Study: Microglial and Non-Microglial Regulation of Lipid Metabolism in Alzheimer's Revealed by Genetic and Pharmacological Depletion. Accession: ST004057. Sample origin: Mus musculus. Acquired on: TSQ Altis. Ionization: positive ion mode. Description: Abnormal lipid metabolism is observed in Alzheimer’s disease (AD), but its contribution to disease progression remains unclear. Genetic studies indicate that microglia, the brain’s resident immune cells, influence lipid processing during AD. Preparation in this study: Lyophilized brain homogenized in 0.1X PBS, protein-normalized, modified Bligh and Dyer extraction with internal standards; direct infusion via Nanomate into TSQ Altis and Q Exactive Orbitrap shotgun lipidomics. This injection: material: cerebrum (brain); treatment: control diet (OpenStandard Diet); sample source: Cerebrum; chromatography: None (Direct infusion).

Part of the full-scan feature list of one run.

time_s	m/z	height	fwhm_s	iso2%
353	953.9	1.7e5	10	-
354	938.1	2.1e5	15	-
354	634.0	2.1e5	17	-
354	891.9	2.0e5	24	-
354	930.0	1.9e5	6	-
354	663.3	1.6e5	12	-
354	968.8	1.5e5	9	-
354	635.8	2.1e5	45	-
354	912.0	2.0e5	10	-
354	638.8	2.0e5	8	-
354	728.1	1.8e5	13	-
354	642.7	1.8e5	8	-
354	972.3	1.8e5	9	-
354	686.4	1.4e5	22	-
355	609.0	2.2e5	43	-
355	644.2	2.0e5	7	-
355	606.5	1.4e5	14	-
356	913.0	2.2e5	14	-
357	676.0	2.1e5	9	-
357	988.6	2.0e5	7	-
357	895.8	1.3e5	3	-
358	928.7	2.2e5	41	-
358	677.1	2.1e5	22	-
358	941.1	2.0e5	11	-
358	946.7	2.0e5	14	-
358	987.0	1.9e5	22	-
358	995.1	1.8e5	12	-
358	733.8	1.6e5	8	-
358	966.2	2.1e5	14	-
358	619.5	2.0e5	18	-
358	688.5	1.9e5	61	-
358	638.2	1.8e5	26	-
359	600.9	2.2e5	6	-
359	699.6	2.2e5	38	-
359	910.3	2.1e5	13	-
359	729.4	2.0e5	45	-
359	980.2	2.0e5	12	-
359	648.8	1.9e5	6	-
359	716.1	1.8e5	7	-
359	993.4	1.8e5	9	-
359	672.3	1.8e5	18	-
360	657.2	2.2e5	19	-
360	865.1	2.1e5	18	-
360	857.0	2.0e5	8	-
360	868.0	2.0e5	4	-
360	907.9	1.9e5	35	-
360	957.6	1.9e5	18	-
360	969.6	1.9e5	30	-
361	624.3	2.1e5	21	-
361	665.6	2.1e5	21	-
361	971.8	2.1e5	47	-
361	940.0	2.0e5	38	-
361	995.6	1.8e5	34	-
362	975.7	2.2e5	30	-
362	952.5	2.1e5	12	-
362	876.3	2.1e5	13	-
362	666.7	1.9e5	14	-
362	994.1	1.9e5	11	-
362	917.5	2.1e5	9	-
362	602.2	1.9e5	3	-
362	662.2	1.7e5	9	-
362	604.6	1.4e5	10	-
363	973.3	2.2e5	11	-
363	976.1	2.1e5	36	-
363	612.5	2.1e5	14	-
363	703.9	2.0e5	5	-
363	951.1	1.7e5	19	-
363	608.1	1.6e5	14	-
364	634.5	2.2e5	29	-
364	875.0	2.1e5	6	-
364	639.5	2.1e5	47	-
364	829.1	2.0e5	10	-
364	630.8	2.0e5	14	-
364	659.1	1.9e5	14	-
364	919.8	1.8e5	24	-
365	655.6	2.0e5	30	-
365	993.1	1.9e5	6	-
365	658.0	1.8e5	13	-
365	673.5	1.6e5	7	-
365	921.2	1.5e5	9	-
366	677.3	1.5e5	5	-
366	872.7	2.2e5	13	-
366	934.3	2.1e5	38	-
366	974.5	2.0e5	26	-
366	649.4	1.8e5	24	-
367	996.6	2.1e5	19	-
367	690.5	1.6e5	14	-
368	934.9	2.2e5	17	-
368	957.6	2.2e5	9	-
368	950.4	2.2e5	41	-
368	614.7	2.1e5	42	-
368	965.2	1.9e5	24	-
368	966.5	1.7e5	6	-
369	956.5	2.2e5	22	-
369	944.6	2.1e5	40	-
369	716.2	2.0e5	6	-
369	661.3	1.9e5	38	-
369	647.1	1.6e5	10	-
369	664.2	1.5e5	6	-
370	691.8	2.0e5	4	-
